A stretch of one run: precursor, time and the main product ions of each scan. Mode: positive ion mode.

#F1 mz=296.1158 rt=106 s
103.052:4 121.063:29 140.037:11 149.042:37 158.048:35 159.010:16 161.057:28 167.053:44 176.058:49 177.022:34 195.031:26 213.043:10 218.080:4 227.081:100 228.086:9

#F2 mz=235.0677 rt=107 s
91.046:9 94.034:9 94.074:11 95.046:18 102.042:9 102.955:12 103.053:25 114.088:11 117.071:10 121.063:83 122.066:8 138.051:18 148.022:17 156.061:11 159.009:15 166.998:9 168.995:8 176.057:9 176.107:8 177.026:8 177.970:11 188.063:7 192.993:100 193.994:21 195.032:7 207.028:7 209.028:8 209.966:12 211.002:20 213.043:7 217.036:8 217.111:14 219.032:15 221.256:5 227.035:9 231.034:6

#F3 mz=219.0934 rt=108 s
91.051:21 103.053:30 119.051:15 121.063:43 122.065:31 132.046:11 134.980:7 137.026:10 140.990:8 150.059:100 151.054:10 151.169:7 157.098:11 159.013:8 159.066:61 161.046:30 161.072:8 165.039:13 167.036:10 168.064:15 169.037:9 175.058:12 176.061:10 177.025:7 177.076:13 179.053:40 180.051:10 188.127:11 193.034:10 194.036:25 195.035:16 196.027:10 203.015:7 211.043:40 213.047:30 219.096:11

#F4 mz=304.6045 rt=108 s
79.053:9 97.944:5 103.054:25 121.063:89 139.072:12 148.027:8 158.049:5 164.056:6 165.058:5 167.051:19 168.066:6 171.050:6 173.063:6 174.983:9 177.018:14 178.067:6 183.039:8 183.071:6 191.038:13 192.993:100 193.998:9 200.002:8 201.052:14 203.057:7 209.996:7 211.000:6 211.973:9 227.079:20 227.184:6 228.082:5 234.030:6 234.092:8 235.075:6 236.083:15 237.828:7 245.092:17

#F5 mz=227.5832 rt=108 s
100.110:61 101.114:5 103.052:17 107.024:5 121.063:46 122.064:4 140.037:10 149.041:49 158.048:65 159.011:16 167.052:100 176.058:62 177.021:37 178.023:4 195.031:22 209.164:27 213.044:9

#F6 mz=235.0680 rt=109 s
98.983:6 103.051:35 108.954:5 121.064:41 122.067:24 126.969:7 151.096:5 154.061:7 156.983:7 158.017:6 159.012:5 162.070:10 165.043:8 166.046:5 174.092:7 176.063:11 183.062:9 189.019:5 190.994:6 192.994:100 193.787:7 193.997:16 195.031:18 196.982:7 204.086:5 206.975:10 207.896:5 210.008:6 211.025:5 212.997:6 214.024:10 224.982:7 225.069:10 230.023:6 230.063:5

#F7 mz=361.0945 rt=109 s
84.957:13 103.058:8 114.953:6 121.062:23 133.045:8 138.057:6 140.038:6 152.032:6 158.044:8 159.010:19 159.062:6 167.040:8 176.058:12 177.021:30 186.018:10 192.027:6 192.996:8 195.034:25 203.087:6 205.092:7 206.020:8 221.017:6 221.072:6 221.163:8 223.027:41 224.034:7 227.082:15 239.143:7 241.038:100 242.037:25 249.153:23 259.050:33 260.053:6 263.116:6 302.072:6 358.993:7

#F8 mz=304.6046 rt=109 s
103.051:31 121.063:100 121.154:8 134.973:9 140.079:7 144.031:7 146.972:7 148.022:14 151.070:8 156.052:9 164.070:8 164.984:8 165.053:7 165.069:8 167.054:14 168.019:9 176.040:8 182.049:7 183.035:9 185.068:13 192.994:89 193.996:20 195.981:7 201.051:30 209.157:10 211.011:10 212.982:8 213.137:8 218.089:8 227.085:19 229.022:10 235.049:7 236.093:19 238.074:9 241.043:7 245.098:13

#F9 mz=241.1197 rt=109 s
79.051:4 91.051:8 103.051:13 121.063:100 122.068:6 160.078:5 167.054:8 204.089:6 205.103:17 206.105:8 223.024:4

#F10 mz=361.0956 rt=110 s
84.960:18 91.055:8 100.940:7 103.052:9 140.995:10 149.040:15 161.032:10 167.052:16 176.057:18 177.019:50 178.024:7 195.032:8 196.030:8 198.069:9 199.053:13 205.015:9 215.097:11 222.073:8 223.029:26 224.029:7 225.005:9 227.078:38 240.983:11 241.038:100 248.095:11 249.153:49 252.027:9 259.046:14 260.055:9 275.038:8 281.102:7 310.841:7 325.307:9 331.076:8 342.864:9 361.092:16

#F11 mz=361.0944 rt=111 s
84.958:16 97.064:5 121.060:6 137.010:4 149.054:5 152.030:5 157.082:4 159.013:11 173.045:5 177.019:21 179.021:5 195.031:24 205.015:20 222.097:5 223.028:35 223.095:5 224.155:6 226.081:5 227.086:8 233.072:5 241.038:100 242.039:5 243.021:6 246.153:9 249.016:5 249.153:14 249.174:8 259.046:33 291.134:5 292.124:6 299.107:5 308.077:5 315.098:5 361.095:10

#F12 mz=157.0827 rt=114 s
95.080:2 106.998:4 111.080:19 113.045:3 114.036:2 115.965:2 116.974:2 117.025:2 117.953:2 118.006:2 121.068:4 126.052:4 128.017:2 131.073:2 133.064:2 139.073:19 149.042:2 151.039:3 157.083:100

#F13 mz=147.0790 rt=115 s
91.053:13 105.065:6 118.066:9 120.020:14 129.070:62 136.045:5 147.079:100

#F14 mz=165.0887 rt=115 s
84.960:4 91.052:10 105.040:8 117.072:6 121.069:12 121.089:8 128.059:7 131.047:9 134.067:6 135.078:9 146.937:6 147.043:13 162.004:7 162.992:4 165.090:100

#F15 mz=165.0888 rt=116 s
81.068:8 84.959:9 97.985:5 105.068:8 111.041:6 129.071:15 138.101:17 145.023:8 147.044:6 147.075:15 153.040:15 165.087:100

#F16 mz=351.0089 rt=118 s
148.072:6 151.072:5 157.082:7 163.032:11 166.024:5 173.051:6 177.019:5 187.044:9 187.102:8 212.998:5 227.057:5 231.014:4 232.926:5 249.019:6 275.918:4 290.950:100 291.147:4 292.917:4 308.961:9 309.965:5 328.041:5 349.178:13 351.007:10

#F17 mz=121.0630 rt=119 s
79.051:9 91.052:5 93.066:7 95.047:3 98.991:4 103.052:69 107.024:6 108.029:5 121.064:100

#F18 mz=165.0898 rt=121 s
79.031:7 105.068:13 112.965:5 118.038:9 121.062:6 127.056:9 130.062:5 138.101:12 146.938:5 147.038:4 147.066:12 149.060:6 151.035:6 155.046:8 165.090:100

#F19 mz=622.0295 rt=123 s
193.077:4 204.970:6 229.920:4 245.942:5 247.939:10 248.978:5 249.897:4 269.933:11 278.005:5 284.927:4 287.948:4 300.939:5 304.993:4 329.954:11 331.955:7 368.018:5 373.955:4 374.966:4 376.667:5 377.794:4 385.018:5 393.962:10 396.853:4 413.973:13 415.966:4 430.114:4 432.052:7 438.900:4 440.067:5 477.997:6 523.391:5 535.041:6 540.000:11 541.021:5 558.021:5 622.023:100

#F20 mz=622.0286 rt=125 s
167.998:4 168.861:5 188.947:8 204.959:7 205.083:4 205.929:6 210.918:5 226.988:4 228.908:6 229.919:4 248.910:8 250.164:5 254.974:6 265.928:4 266.944:5 288.942:4 290.911:5 309.950:4 331.945:5 349.960:7 358.921:7 361.037:6 367.021:7 378.945:4 395.480:7 409.208:4 412.018:6 455.993:4 477.994:7 481.155:4 532.738:4 539.972:4 540.005:4 558.023:13 618.026:4 622.029:100

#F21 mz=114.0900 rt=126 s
113.035:8 113.058:9 113.961:5 114.090:100

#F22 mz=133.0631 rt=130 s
83.976:4 105.067:22 133.062:100

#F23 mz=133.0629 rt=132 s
86.094:6 105.068:12 113.950:6 115.964:6 117.071:5 133.062:100

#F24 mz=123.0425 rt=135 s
79.053:30 95.027:4 104.054:5 123.043:100

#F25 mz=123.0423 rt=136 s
79.039:7 79.052:20 104.055:11 123.043:100

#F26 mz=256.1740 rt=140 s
89.056:11 109.097:12 120.008:8 133.085:19 138.090:8 151.074:10 165.080:21 166.087:9 167.107:12 182.108:14 193.051:14 195.084:8 209.037:12 214.939:12 218.959:5 237.029:9 239.149:100 240.159:16 245.093:15 256.173:8

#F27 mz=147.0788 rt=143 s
75.011:8 106.069:9 107.025:12 110.018:6 117.068:9 120.075:7 126.968:7 128.055:6 129.069:18 130.012:7 147.080:100

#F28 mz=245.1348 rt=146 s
100.115:11 101.112:11 102.964:12 138.079:10 148.007:12 151.070:100 154.058:10 156.136:6 163.068:16 165.086:81 166.086:8 181.086:14 185.055:11 194.094:9 195.101:46 209.119:8 211.103:16 213.109:25 225.081:11 227.122:61 227.174:8 228.134:24 229.135:12 232.126:18 234.079:11 237.147:18

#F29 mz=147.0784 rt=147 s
74.929:17 100.044:13 119.086:28 125.086:17 128.061:8 129.069:48 130.008:11 130.072:18 131.048:5 147.078:100

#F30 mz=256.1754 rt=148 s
89.058:21 133.084:23 177.105:5 227.134:5 239.148:100 240.151:9

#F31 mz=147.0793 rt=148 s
91.053:7 102.002:11 118.035:7 118.936:5 119.084:20 120.087:9 122.030:9 129.070:26 134.033:7 144.033:13 147.080:100

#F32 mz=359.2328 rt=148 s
142.067:14 160.078:10 191.125:7 195.103:9 203.067:13 205.042:12 217.098:13 223.084:11 227.174:12 244.923:9 246.151:100 247.149:11 248.140:9 249.174:12 265.149:10 268.111:10 269.151:10 283.137:21 285.145:10 297.057:8 297.182:10 300.168:7 311.022:17 311.091:10 311.131:12 313.202:8 317.037:9 323.125:8 329.142:9 333.081:9 340.147:7 340.194:15 341.213:16 353.095:10 354.097:15 357.051:11

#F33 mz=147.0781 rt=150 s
91.052:6 111.075:5 114.045:3 116.986:3 118.060:4 128.063:6 128.076:7 128.106:5 129.072:27 130.071:7 131.045:3 136.047:5 147.080:100

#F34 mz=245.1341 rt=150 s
82.943:8 99.042:11 123.044:7 135.077:12 139.076:12 144.075:7 147.077:7 151.069:36 152.106:7 162.973:11 165.087:31 167.105:10 183.100:20 186.136:8 195.098:100 196.102:8 197.098:8 213.110:51 215.022:18 215.121:16 215.148:8 221.026:10 226.105:7 227.053:8 227.125:34 227.171:37 229.075:7 229.143:5 245.136:32

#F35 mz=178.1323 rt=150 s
81.068:4 89.059:5 98.093:5 115.072:5 125.994:3 145.066:6 149.084:6 149.938:3 158.048:7 159.007:4 161.059:4 163.072:2 170.045:6 176.118:5 178.132:100

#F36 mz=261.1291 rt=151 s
123.040:4 145.048:3 149.084:7 151.027:5 151.071:7 155.077:4 161.071:6 161.130:4 163.071:8 164.065:5 165.086:12 167.105:4 172.100:4 177.087:3 191.043:7 195.036:6 195.095:8 196.094:4 199.090:3 219.100:4 225.009:5 227.125:11 228.125:7 229.129:3 232.074:2 239.032:5 243.118:5 259.184:3 261.130:100

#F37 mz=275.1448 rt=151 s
101.001:10 121.068:10 123.034:5 127.092:11 135.041:11 151.070:18 157.113:11 163.072:64 165.087:14 171.095:7 175.106:5 182.088:8 183.068:12 183.097:10 191.099:16 192.057:9 193.064:8 194.860:9 195.096:44 200.111:8 213.105:22 215.086:7 219.052:6 224.113:9 225.107:12 239.126:10 243.124:18 257.137:21 258.066:10 258.132:12 259.103:7 261.060:9 273.132:12 275.143:100

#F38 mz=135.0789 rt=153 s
103.028:16 117.054:14 117.077:10 135.080:100

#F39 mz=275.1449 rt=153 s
122.061:8 133.064:8 136.069:8 137.053:8 143.061:7 151.069:36 155.087:8 163.026:9 163.068:48 164.074:14 169.045:8 175.060:11 181.080:34 191.051:9 195.093:13 196.100:9 197.040:10 201.101:8 207.064:11 213.110:16 213.149:8 216.062:10 219.035:14 222.152:10 225.108:23 226.991:8 227.124:7 239.128:21 244.115:21 253.038:9 254.009:8 255.056:11 256.131:10 257.153:14 259.120:9 275.144:100

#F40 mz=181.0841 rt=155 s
129.038:4 163.075:100 164.077:7 165.091:5 181.084:16

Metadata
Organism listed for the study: Sediment community
Acquired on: maXis
Extract: ethyl acetate
Method: maXis
Material: sediment extract
Title: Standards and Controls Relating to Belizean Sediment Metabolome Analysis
